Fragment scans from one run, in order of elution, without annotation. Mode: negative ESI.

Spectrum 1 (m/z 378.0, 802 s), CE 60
77.2	3
93.4	4
103.0	6
105.0	38
105.7	4
113.0	11
115.3	3
115.3	5
145.9	5
147.0	5
172.9	5
175.0	100
242.9	4
311.2	19

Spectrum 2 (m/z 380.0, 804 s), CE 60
93.4	4
105.7	4
115.3	5
115.3	3
145.9	4
175.0	100
176.0	3
242.9	5
245.0	21
311.2	16

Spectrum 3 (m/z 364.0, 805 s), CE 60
77.2	13
92.9	81
103.0	69
115.3	16
115.3	13
115.3	13
145.9	13
145.9	14
159.0	99
160.0	15
228.9	28
297.2	20
307.1	100
349.2	66

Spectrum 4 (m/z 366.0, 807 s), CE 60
92.9	75
94.9	46
103.0	78
105.0	15
105.7	12
115.3	15
115.3	15
145.9	16
228.9	23
230.9	13
297.2	18
307.1	100
308.1	14
349.2	54

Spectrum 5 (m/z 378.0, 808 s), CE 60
101.3	3
103.0	7
105.0	35
105.7	4
113.0	11
115.3	3
115.3	5
115.3	5
145.9	5
172.9	5
175.0	100
242.9	3
311.2	15
373.5	3

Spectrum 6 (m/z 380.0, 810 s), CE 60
77.2	4
93.4	4
101.3	4
105.7	4
115.3	4
115.3	5
115.3	5
145.9	6
145.9	4
147.0	4
175.0	100
242.9	5
245.0	21
311.2	14

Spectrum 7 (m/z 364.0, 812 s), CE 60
92.9	60
103.0	67
105.7	11
105.7	11
115.3	13
115.3	11
145.9	13
159.0	100
161.0	12
227.0	14
228.9	21
297.2	17
307.1	91
349.2	51

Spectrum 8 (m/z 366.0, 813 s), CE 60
92.9	75
94.9	45
103.0	70
105.0	15
105.7	14
115.3	11
145.9	11
145.9	12
160.9	11
161.0	11
228.9	21
297.2	15
307.1	100
349.2	49

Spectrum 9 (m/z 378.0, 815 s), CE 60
93.4	4
103.0	7
105.0	41
105.7	4
113.0	9
115.3	4
115.3	5
145.9	4
145.9	4
147.0	4
172.9	5
175.0	100
242.9	4
311.2	18

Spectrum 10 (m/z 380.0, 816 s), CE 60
77.2	3
93.4	4
105.7	5
115.3	5
115.3	4
145.9	5
145.9	3
147.0	4
175.0	100
242.9	4
245.0	21
311.2	14
312.2	4
373.5	3

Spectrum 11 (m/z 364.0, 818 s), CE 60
92.9	79
93.4	14
103.0	62
105.7	14
115.3	17
115.3	13
145.9	18
159.0	99
160.9	14
227.0	14
228.9	25
297.2	18
307.1	100
349.2	56

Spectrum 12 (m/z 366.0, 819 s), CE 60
92.9	78
94.9	38
103.0	72
105.0	17
105.7	13
115.3	15
145.9	15
160.0	12
160.9	10
228.9	21
230.9	12
297.2	16
307.1	100
349.2	50

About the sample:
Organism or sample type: Homo sapiens
MS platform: Thermo Scientific LTQ Orbitrap XL
Method: S1P LC-MS/MS
Material: serum
Clinical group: sepsis-induced direct ARDS
Sample: factor: pARDS
Project: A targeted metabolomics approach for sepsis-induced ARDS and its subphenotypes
